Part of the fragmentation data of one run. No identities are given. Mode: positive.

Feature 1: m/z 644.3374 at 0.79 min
644.3375 100
457.1973 22
175.0856 9
300.1008 6
474.2240 5
458.2011 5
171.0420 4
188.0396 4
414.1904 3
143.0788 3

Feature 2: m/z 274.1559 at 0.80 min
129.0592 100
132.0597 70
259.0612 67
86.0431 63
115.0406 45
120.0362 38
84.0271 36
72.0228 34
203.1096 23
110.0240 18

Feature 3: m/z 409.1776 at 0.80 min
188.0393 100
146.0211 22
205.0683 21
189.0429 12
159.0553 6
144.0415 5

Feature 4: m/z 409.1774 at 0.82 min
188.0394 100
146.0212 24
205.0685 20
189.0430 11
159.0552 5
144.0416 5

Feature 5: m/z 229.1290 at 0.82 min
116.0254 100
86.0431 98
215.0676 62
141.0620 55
83.9906 48
70.0069 45
113.0611 41
200.0412 24
72.0229 22
84.0271 18

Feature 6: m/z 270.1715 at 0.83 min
211.1164 100
183.1174 64
98.0100 22
270.1720 17
166.0877 13
138.0868 13
141.0621 11
212.1196 11
86.0432 6
184.1208 6

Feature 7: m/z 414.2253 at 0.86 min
155.0445 100
147.0376 54
127.0434 25
130.0074 24
70.0068 16
244.1054 16
268.1442 15
143.0784 14
86.0430 12
414.2253 12

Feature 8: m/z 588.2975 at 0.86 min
285.1006 100
303.1131 67
187.0765 65
202.0529 56
384.1770 27
286.1021 14
268.0723 12
259.0817 12
275.1146 10
304.1155 10

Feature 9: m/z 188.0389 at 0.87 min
118.0200 100
143.0332 87
115.0084 40
146.0212 35
144.0404 34
142.0250 28
91.0021 20
117.0126 18
170.0256 11
116.0139 9

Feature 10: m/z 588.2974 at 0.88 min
285.1005 100
187.0764 70
303.1126 70
202.0529 59
384.1774 26
286.1014 15
268.0723 12
259.0821 12
275.1147 10
304.1153 10

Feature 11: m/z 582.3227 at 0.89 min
129.0598 100
582.3235 62
215.1117 50
240.1100 20
343.2203 10
351.1536 9
368.1810 9
465.2394 9
130.0630 8
84.0268 7

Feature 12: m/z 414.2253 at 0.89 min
155.0442 100
147.0377 54
244.1063 34
127.0438 34
70.0069 26
130.0072 23
86.0430 20
129.0596 18
143.0777 17
414.2249 16

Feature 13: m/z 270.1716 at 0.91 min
211.1163 100
183.1170 76
98.0099 24
270.1719 16
141.0623 16
212.1194 11
138.0872 11
166.0876 11
113.0609 8
184.1205 8

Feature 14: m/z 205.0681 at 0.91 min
118.0200 100
146.0212 94
143.0331 50
144.0411 46
132.0389 33
142.0253 25
130.0230 20
170.0256 20
115.0084 18
159.0553 17

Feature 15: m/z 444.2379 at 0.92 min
244.1056 100
147.0378 51
173.0945 28
230.0882 13
130.0076 13
245.1086 12
227.0772 12
70.0067 12
86.0432 7

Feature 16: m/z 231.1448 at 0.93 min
72.0230 100
86.0432 37
116.0249 23
70.0067 11
132.0603 8
83.9906 7
215.0664 7
73.0269 4

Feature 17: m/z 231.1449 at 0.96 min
72.0230 100
86.0431 27
116.0250 18
70.0064 8
132.0598 7
215.0661 6
83.9903 4
73.0268 4

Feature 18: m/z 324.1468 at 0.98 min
272.1150 100
273.1176 14
200.1212 12
70.0067 11
210.0619 9
213.0591 9
229.1291 7
178.0574 7
292.1456 7
112.0404 7

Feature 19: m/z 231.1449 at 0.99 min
72.0232 100
86.0431 40
116.0252 38
215.0665 12
70.0067 11
83.9909 9
132.0598 7
73.0265 4

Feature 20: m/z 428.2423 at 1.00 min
244.1058 100
147.0378 52
157.0970 15
130.0076 14
245.1091 12
227.0772 12
70.0067 10
86.0431 8

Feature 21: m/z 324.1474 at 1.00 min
272.1152 100
273.1180 13
200.1212 13
70.0068 12
213.0599 9
210.0615 9
229.1293 8
292.1460 8
178.0576 8
112.0404 7

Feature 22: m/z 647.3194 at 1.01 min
583.3190 100
647.3196 98
584.3214 32
566.2920 15
244.1156 14
272.1148 9
229.1293 8
470.2302 7
556.2944 7
255.0863 7

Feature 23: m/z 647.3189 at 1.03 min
583.3191 100
647.3197 95
584.3217 31
566.2917 15
244.1163 14
272.1150 10
229.1295 9
470.2303 7
556.2947 7
255.0864 6

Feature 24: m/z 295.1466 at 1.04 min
120.0362 100
136.0348 45
86.0432 37
166.0514 37
165.0195 19
110.0240 13
84.0265 12
121.0390 11
101.0219 10
129.0596 9

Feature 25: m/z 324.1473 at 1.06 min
272.1148 100
200.1211 14
273.1176 12
70.0067 11
213.0595 9
292.1455 8
210.0618 8
269.1406 8
178.0571 7
112.0402 7

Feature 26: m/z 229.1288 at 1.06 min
116.0252 100
86.0430 54
70.0068 35
72.0229 31
215.0666 31
84.0269 15
141.0620 15
200.0409 11
83.9895 9
110.0235 8

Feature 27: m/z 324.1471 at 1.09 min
272.1149 100
200.1210 15
70.0067 13
273.1176 13
120.0364 9
213.0597 9
210.0609 8
229.1295 7
269.1408 7
178.0573 7

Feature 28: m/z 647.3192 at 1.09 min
583.3185 100
647.3191 99
584.3212 29
244.1158 16
566.2914 15
272.1147 10
229.1292 9
556.2942 7
470.2298 7
255.0856 6

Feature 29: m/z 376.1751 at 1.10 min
136.0347 100
233.1034 94
70.0067 46
116.0251 40
312.1750 22
279.1150 17
229.1288 16
234.1068 14
239.1148 13
86.0431 10

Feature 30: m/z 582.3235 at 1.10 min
129.0597 100
582.3234 55
215.1116 51
240.1102 20
351.1526 10
368.1807 9
343.2195 8
465.2395 8
84.0268 8
130.0628 6

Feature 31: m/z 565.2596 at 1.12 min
331.1468 100
185.0603 38
157.0606 24
234.0839 22
136.0349 22
207.0843 18
332.1495 17
70.0066 11
313.1348 9
145.0211 8

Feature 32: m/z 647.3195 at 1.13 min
583.3188 100
647.3193 93
584.3210 29
566.2916 16
244.1133 14
272.1143 9
229.1289 8
470.2277 7
556.2940 6
585.3245 5

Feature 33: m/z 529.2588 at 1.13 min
373.1606 100
155.0443 73
187.0763 62
284.1052 44
244.1053 39
187.0395 38
127.0437 23
374.1633 20
201.0573 20
159.0397 18

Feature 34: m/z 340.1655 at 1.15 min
110.0244 100
266.1037 79
323.1309 76
155.0547 57
305.1185 44
70.0068 35
244.1056 33
147.0377 33
120.0364 32
288.0909 29

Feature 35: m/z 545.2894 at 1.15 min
215.1117 100
230.0881 77
119.0366 23
316.1704 23
331.1468 20
216.1147 13
195.0462 11
213.0594 9
202.0897 9
199.0783 9

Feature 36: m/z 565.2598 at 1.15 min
331.1465 100
185.0603 39
234.0835 27
157.0603 26
136.0348 25
207.0844 19
332.1495 19
70.0065 11
145.0215 11
313.1343 9

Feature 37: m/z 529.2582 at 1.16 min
373.1602 100
155.0443 61
284.1049 46
187.0761 32
187.0397 26
201.0578 21
374.1630 20
244.1055 20
127.0434 19
70.0066 16

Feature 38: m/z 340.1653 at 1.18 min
110.0243 100
323.1302 86
266.1038 84
120.0363 63
155.0540 61
305.1182 48
70.0067 46
244.1055 37
147.0375 31
249.0751 28

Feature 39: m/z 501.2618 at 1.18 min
171.0423 100
373.1966 47
284.1414 32
256.1434 27
143.0418 25
86.0430 17
187.0760 15
203.1099 14
143.0782 12
129.0596 12

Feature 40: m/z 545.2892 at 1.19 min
215.1116 100
230.0882 77
316.1704 25
119.0367 23
331.1470 21
171.0423 15
244.1054 13
195.0457 11
70.0064 11
216.1147 10

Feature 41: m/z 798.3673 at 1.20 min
454.2227 100
798.3680 87
511.2463 28
455.2262 26
612.2669 20
357.1638 17
442.1862 16
244.1061 15
795.3748 15
155.0436 12

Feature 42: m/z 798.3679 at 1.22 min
454.2228 100
798.3683 89
511.2463 28
455.2264 24
612.2668 19
442.1859 16
244.1059 15
357.1644 14
795.3745 14
155.0444 10

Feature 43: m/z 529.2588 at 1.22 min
373.1602 100
155.0445 61
284.1055 49
527.2853 25
244.1056 25
201.0579 24
374.1632 20
187.0398 20
70.0066 19
127.0437 18

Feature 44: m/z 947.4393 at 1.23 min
947.4396 100
731.3246 57
603.2983 33
713.3134 29
732.3275 21
695.3028 10
369.1650 10
604.3015 10
387.1781 10
630.2737 9

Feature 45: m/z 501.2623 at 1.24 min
171.0424 100
373.1974 47
284.1416 32
256.1435 31
143.0419 25
86.0433 19
129.0596 18
203.1104 15
86.0067 13
143.0782 13

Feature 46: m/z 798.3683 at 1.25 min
454.2233 100
798.3682 90
455.2262 28
511.2478 27
612.2666 21
442.1859 15
244.1059 15
357.1636 15
795.3741 9
268.1085 9

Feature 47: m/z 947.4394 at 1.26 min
947.4390 100
731.3242 62
603.2977 35
713.3141 31
732.3268 23
387.1757 12
369.1662 10
714.3157 10
604.3005 10
217.0914 10

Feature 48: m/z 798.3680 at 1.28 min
454.2229 100
798.3683 81
511.2478 27
455.2252 24
612.2666 19
442.1861 15
357.1635 14
244.1052 12
268.1072 10
155.0438 9

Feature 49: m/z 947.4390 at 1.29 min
947.4395 100
731.3248 63
603.2983 36
713.3133 29
732.3276 20
387.1765 10
695.3024 9
217.0908 9
604.3016 9
543.2374 9

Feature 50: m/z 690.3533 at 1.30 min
330.1518 100
312.1387 55
129.0598 49
401.2301 42
187.0763 40
244.0690 37
201.0939 36
429.2266 35
173.0947 33
249.0484 30

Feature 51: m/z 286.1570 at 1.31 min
70.0066 100
127.0433 88
229.1296 53
110.0242 49
84.0262 31
129.0599 29
155.0455 26
86.0434 17
120.0360 12
116.0264 12

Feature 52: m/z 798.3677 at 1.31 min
454.2230 100
798.3680 82
511.2469 27
455.2259 26
612.2706 19
357.1643 17
442.1873 16
155.0443 12
244.1067 11
187.0769 9

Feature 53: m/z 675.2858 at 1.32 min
332.1308 100
245.0536 22
333.1334 18
185.0605 17
235.0683 17
244.1050 8
157.0604 7
457.1984 6
217.0549 6
227.0400 6

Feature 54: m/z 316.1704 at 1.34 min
70.0067 100
120.0365 93
157.0610 62
110.0241 44
129.0597 36
173.0943 36
86.0429 34
132.0601 33
219.1076 33
84.0272 26

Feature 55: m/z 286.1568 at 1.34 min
127.0440 100
70.0066 92
229.1299 52
110.0242 43
155.0441 29
129.0594 25
86.0429 24
84.0273 22
156.0408 12
120.0363 9

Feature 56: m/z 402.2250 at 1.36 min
133.0192 100
129.0599 57
171.0786 49
86.0432 47
72.0230 25
157.0604 18
143.0780 16
232.1046 15
215.0750 10
87.0021 7

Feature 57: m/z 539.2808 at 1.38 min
539.2870 100
127.0437 89
155.0445 79
215.1115 46
385.1974 34
482.2555 21
268.1091 18
325.1349 17
255.1225 13
312.1503 12

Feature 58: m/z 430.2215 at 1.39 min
302.1538 100
171.0424 83
86.0067 79
260.1026 76
143.0419 65
143.0786 26
189.0921 23
303.1569 15
86.0426 14
147.0379 13

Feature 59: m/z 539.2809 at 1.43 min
127.0437 100
155.0445 89
539.2852 78
215.1117 57
385.1974 39
482.2560 30
325.1352 21
268.1087 19
70.0068 15
272.1402 11

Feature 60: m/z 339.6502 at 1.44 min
120.0362 100
177.0691 42
175.0853 24
86.0068 21
171.0427 13
143.0421 12
158.0565 10
121.0397 9
159.0406 9
187.0398 6

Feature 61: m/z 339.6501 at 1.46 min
120.0363 100
177.0693 43
175.0853 25
86.0067 18
171.0422 15
143.0420 14
158.0556 13
121.0397 10
159.0402 9
326.1314 7

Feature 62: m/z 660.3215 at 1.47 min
373.1970 100
171.0422 41
284.1411 35
571.2717 20
256.1433 20
374.2005 19
660.3224 14
159.0400 12
288.1007 12
458.1822 11

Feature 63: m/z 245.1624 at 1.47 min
86.0431 100
84.0266 25
110.0253 12
70.0067 12
120.0357 11
129.0592 11
112.0405 6
69.0108 6
87.0467 5
131.0066 5

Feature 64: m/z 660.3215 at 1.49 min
373.1968 100
171.0423 40
284.1417 35
571.2707 21
374.2001 21
256.1436 19
660.3221 15
159.0405 13
288.1002 12
203.1095 11

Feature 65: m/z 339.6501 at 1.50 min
120.0361 100
177.0689 41
175.0854 26
86.0067 19
171.0424 13
110.0244 12
147.0050 12
143.0418 12
159.0400 8
116.0254 8

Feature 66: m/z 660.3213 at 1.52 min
373.1966 100
171.0422 47
284.1415 38
256.1433 22
571.2717 21
374.1998 20
660.3223 15
159.0399 15
288.0999 13
203.1101 12

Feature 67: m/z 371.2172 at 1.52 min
129.0597 100
84.0269 22
240.1105 20
371.2179 9
258.1234 8
130.0630 7
222.0978 7
139.0463 5
86.0429 5
270.1616 5

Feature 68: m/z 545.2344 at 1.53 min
256.1224 100
159.0557 81
284.1203 62
125.0274 60
545.2351 37
399.1558 35
262.0825 32
147.0377 27
171.0419 27
155.0445 26

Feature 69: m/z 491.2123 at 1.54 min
229.1292 100
182.0126 75
171.0418 21
230.1324 13
263.0485 10
70.0065 9
246.0202 8
183.1178 7
129.0600 7
163.9991 7

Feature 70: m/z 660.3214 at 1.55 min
373.1966 100
171.0421 47
284.1412 39
374.1999 21
256.1431 21
571.2710 20
660.3224 15
159.0402 14
288.1004 12
203.1097 12

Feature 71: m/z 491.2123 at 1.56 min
229.1291 100
182.0125 72
171.0421 22
230.1329 13
263.0481 12
70.0066 9
183.1169 9
246.0204 7
183.0155 7
154.0131 6

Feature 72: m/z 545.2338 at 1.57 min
256.1223 100
159.0550 88
125.0276 79
284.1202 53
373.1599 47
203.0739 41
171.0421 39
545.2321 39
147.0375 36
399.1559 36

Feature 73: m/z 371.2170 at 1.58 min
129.0598 100
84.0267 24
240.1105 17
258.1227 8
130.0632 7
222.0967 6
371.2177 6
86.0431 6
83.9904 5
139.0460 4

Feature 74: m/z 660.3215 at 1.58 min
373.1965 100
171.0421 41
284.1416 35
571.2712 22
256.1436 20
374.1995 19
660.3228 15
159.0401 12
288.1001 11
203.1106 11

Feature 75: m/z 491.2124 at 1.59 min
229.1292 100
182.0125 72
171.0420 24
230.1326 13
263.0483 11
246.0193 8
183.1174 8
70.0065 8
183.0158 7
163.9996 6

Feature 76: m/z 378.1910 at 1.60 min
136.0346 100
116.0251 20
235.1196 18
137.0386 8

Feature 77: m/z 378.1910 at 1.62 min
136.0348 100
116.0251 20
235.1197 19
137.0385 8

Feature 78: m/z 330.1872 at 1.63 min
70.0067 100
171.0788 85
233.1242 57
110.0239 40
129.0596 40
86.0433 37
132.0603 34
84.0273 27
149.0214 22
199.0787 20

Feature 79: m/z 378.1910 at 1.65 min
136.0348 100
116.0252 21
235.1194 19
137.0380 8

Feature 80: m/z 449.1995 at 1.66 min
185.0603 100
175.0745 71
130.0441 55
116.0251 55
104.0044 55
203.0739 52
247.0878 30
157.0607 25
141.0256 23
316.1161 12

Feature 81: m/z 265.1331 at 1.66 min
120.0364 100
72.0230 40
110.0241 19
166.0516 16
86.0432 11
136.0345 10
84.0273 8
121.0400 8
70.0066 8
129.0593 7

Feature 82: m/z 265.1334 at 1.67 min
120.0361 100
72.0230 52
110.0248 19
166.0510 12
136.0353 9
84.0267 9
86.0433 8
70.0066 7
121.0398 7
103.0046 6

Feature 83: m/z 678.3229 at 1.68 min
244.1056 100
322.0991 90
678.3227 90
435.1916 81
417.1799 72
304.0870 72
407.1944 49
235.0581 42
389.1827 26
436.1944 18

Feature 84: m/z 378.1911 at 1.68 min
136.0347 100
116.0252 21
235.1194 19
221.0767 10
137.0380 7
110.0245 6

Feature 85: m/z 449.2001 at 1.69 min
185.0602 100
175.0742 69
116.0249 62
130.0441 62
104.0044 52
203.0733 51
247.0879 31
157.0606 26
141.0256 25
129.0594 11

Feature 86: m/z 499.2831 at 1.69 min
155.0442 100
329.1672 76
254.1275 32
127.0438 21
226.1291 18
129.0596 14
330.1704 13
70.0067 11
175.0748 10
157.0603 10

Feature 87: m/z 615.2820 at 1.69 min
247.0879 100
615.2819 31
369.1650 19
240.1103 16
129.0599 13
248.0907 13
351.1531 11
150.0200 9
209.0640 8
222.0976 6

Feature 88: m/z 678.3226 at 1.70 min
244.1058 100
322.0988 91
678.3233 84
435.1911 78
304.0868 75
417.1797 74
407.1946 47
235.0579 46
389.1828 27
436.1945 19

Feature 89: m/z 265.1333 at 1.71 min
120.0361 100
72.0228 53
110.0241 18
166.0510 16
86.0434 11
136.0346 9
70.0068 8
84.0273 8
121.0400 8
129.0594 6

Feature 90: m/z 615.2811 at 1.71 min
247.0880 100
615.2816 29
369.1652 20
240.1102 16
129.0597 12
248.0912 12
351.1537 11
150.0203 9
209.0640 7
222.0977 6

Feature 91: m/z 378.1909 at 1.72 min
136.0347 100
221.0766 25
116.0250 21
235.1196 18
110.0242 15
176.0485 11
249.0760 10
137.0380 9

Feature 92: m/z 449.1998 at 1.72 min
185.0603 100
175.0748 71
130.0439 60
116.0250 55
104.0045 55
203.0739 51
247.0880 34
157.0607 32
141.0257 20
316.1165 14

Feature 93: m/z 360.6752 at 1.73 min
110.0243 100
129.0599 86
116.0254 66
199.0782 63
70.0066 35
243.1098 31
227.0779 25
86.0429 21
84.0268 20
197.0987 19

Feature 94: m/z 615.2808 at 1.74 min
247.0878 100
615.2812 27
369.1647 20
240.1105 17
129.0596 14
248.0912 13
351.1528 12
150.0202 11
209.0637 8
222.0972 7

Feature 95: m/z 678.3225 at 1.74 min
244.1057 100
322.0990 90
678.3229 87
435.1910 79
417.1792 72
304.0865 66
407.1944 49
235.0578 43
389.1833 28
436.1948 19

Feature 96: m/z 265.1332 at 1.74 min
120.0361 100
72.0230 44
110.0245 21
166.0517 19
70.0063 17
86.0435 15
84.0266 13
103.0050 12
136.0346 11
129.0592 9

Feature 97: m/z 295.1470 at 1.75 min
136.0347 100
119.0044 17
91.0024 14
137.0380 8

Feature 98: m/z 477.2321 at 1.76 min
229.1296 100
151.0245 38
157.0607 35
150.0168 34
214.0262 29
249.0675 20
168.0309 19
230.1323 14
70.0066 8
185.0603 7

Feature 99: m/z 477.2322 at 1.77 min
229.1294 100
151.0246 40
150.0168 34
157.0605 34
214.0260 28
168.0308 21
249.0678 19
230.1328 14
70.0065 9
185.0597 7

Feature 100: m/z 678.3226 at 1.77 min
244.1057 100
322.0988 89
678.3224 86
435.1907 82
304.0869 74
417.1797 68
407.1945 46
235.0580 43
389.1825 27
436.1941 20

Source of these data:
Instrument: impact HD
Study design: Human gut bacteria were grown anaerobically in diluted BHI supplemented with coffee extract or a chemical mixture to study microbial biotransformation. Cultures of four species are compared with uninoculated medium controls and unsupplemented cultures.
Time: 48 h
Extract: 50% methanol-water
Medium: diluted BHI
Setting: anaerobic
Run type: medium control
Treatment: coffee extract
Study: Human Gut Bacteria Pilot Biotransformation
